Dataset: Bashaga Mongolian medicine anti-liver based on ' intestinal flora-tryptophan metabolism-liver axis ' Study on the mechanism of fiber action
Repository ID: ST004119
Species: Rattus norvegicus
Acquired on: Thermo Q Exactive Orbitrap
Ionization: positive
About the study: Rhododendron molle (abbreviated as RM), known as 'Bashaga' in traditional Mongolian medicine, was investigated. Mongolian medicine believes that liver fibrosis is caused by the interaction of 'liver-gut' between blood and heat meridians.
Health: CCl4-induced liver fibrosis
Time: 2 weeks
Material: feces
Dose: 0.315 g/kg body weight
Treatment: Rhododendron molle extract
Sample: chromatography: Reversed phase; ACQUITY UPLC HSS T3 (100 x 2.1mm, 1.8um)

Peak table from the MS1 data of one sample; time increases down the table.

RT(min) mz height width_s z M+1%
1.47 349.033 5.7e5 8 - -
1.47 194.102 5.4e5 13 - -
1.47 302.135 5.3e5 26 - -
1.47 224.113 4.9e5 11 - -
1.47 136.097 4.6e5 13 - -
1.47 204.098 4.3e5 13 - -
1.47 269.124 4.2e5 9 - -
1.47 151.087 3.9e5 13 - -
1.47 286.176 3.9e5 13 - -
1.47 308.134 3.8e5 17 - -
1.47 261.145 3.7e5 13 - -
1.47 219.134 3.4e5 26 - -
1.47 383.123 3.4e5 13 - -
1.47 266.123 3.4e5 30 - -
1.47 222.134 3.2e5 13 - -
1.47 262.140 3.0e5 13 - -
1.47 252.134 2.9e5 9 - -
1.47 131.034 2.7e5 8 - -
1.47 124.076 2.6e5 15 - -
1.47 288.155 2.6e5 9 - -
1.47 141.965 2.5e5 11 - -
1.47 230.186 2.4e5 11 - -
1.47 344.182 2.1e5 9 - -
1.47 336.140 2.1e5 9 - -
1.47 298.140 2.0e5 11 - -
1.47 194.139 2.0e5 11 - -
1.47 234.124 1.9e5 9 - -
1.51 164.092 2.1e6 11 - -
1.51 206.102 1.5e6 15 - -
1.51 234.990 8.1e5 13 - -
1.51 260.197 8.0e5 8 - -
1.51 198.085 7.6e5 9 - -
1.51 231.145 7.0e5 8 - -
1.51 381.079 7.0e5 15 - -
1.51 218.102 5.5e5 24 - -
1.51 247.985 5.4e5 8 - -
1.51 192.123 5.2e5 15 - -
1.51 382.043 5.1e5 8 - -
1.51 220.974 5.0e5 8 - -
1.51 200.176 4.9e5 8 - -
1.51 198.097 4.7e5 11 - -
1.51 236.113 4.5e5 15 - -
1.51 316.103 4.3e5 13 - -
1.51 114.055 4.2e5 17 - -
1.51 233.982 4.2e5 8 - -
1.51 185.140 4.1e5 8 - -
1.51 196.108 4.0e5 11 - -
1.51 253.001 4.0e5 11 - -
1.51 262.985 3.6e5 11 - -
1.51 224.600 3.5e5 11 - -
1.51 279.000 3.4e5 11 - -
1.51 238.129 3.0e5 11 - -
1.51 239.114 2.6e5 9 - -
1.51 302.171 2.6e5 8 - -
1.51 216.979 2.5e5 11 - -
1.51 215.972 2.4e5 8 - -
1.51 120.102 2.3e5 11 - -
1.51 344.145 2.3e5 11 - -
1.51 275.993 2.1e5 13 - -
1.51 262.082 2.0e5 11 - -
1.54 113.071 1.7e6 9 - -
1.54 115.087 1.5e6 9 - -
1.54 208.118 1.3e6 11 - -
1.54 206.139 1.2e6 11 - -
1.54 132.113 1.1e6 9 - -
1.54 330.118 9.3e5 9 - -
1.54 275.160 9.2e5 13 - -
1.54 166.053 7.9e5 11 - -
1.54 173.092 7.5e5 11 - -
1.54 328.187 6.5e5 11 - -
1.54 157.061 6.4e5 17 - -
1.54 146.081 6.2e5 15 - -
1.54 134.081 5.8e5 17 - -
1.54 286.140 5.5e5 17 - -
1.54 245.077 4.7e5 11 - -
1.54 205.118 3.7e5 15 - -
1.54 230.102 3.6e5 13 - -
1.54 281.136 3.6e5 13 - -
1.54 130.098 3.5e5 9 - -
1.54 130.061 3.4e5 11 - -
1.54 294.003 3.2e5 11 - -
1.54 259.165 2.9e5 11 - -
1.54 198.969 2.9e5 15 - -
1.54 125.071 2.8e5 21 - -
1.54 188.067 2.8e5 13 - -
1.54 314.135 2.7e5 11 - -
1.54 158.092 2.5e5 32 - -
1.54 141.953 2.4e5 26 - -
1.54 185.961 2.3e5 13 - -
1.54 261.108 2.1e5 21 - -
1.54 230.077 2.0e5 9 - -
1.54 262.001 2.0e5 9 - -
1.54 220.082 1.9e5 19 - -
1.54 247.129 1.9e5 26 - -
1.54 282.119 1.9e5 15 - -
1.58 122.072 2.4e6 9 - -
1.58 265.001 2.2e6 11 - -
1.58 175.108 2.0e6 13 - -
1.58 173.042 1.9e6 11 - -
1.58 186.969 1.8e6 13 - -
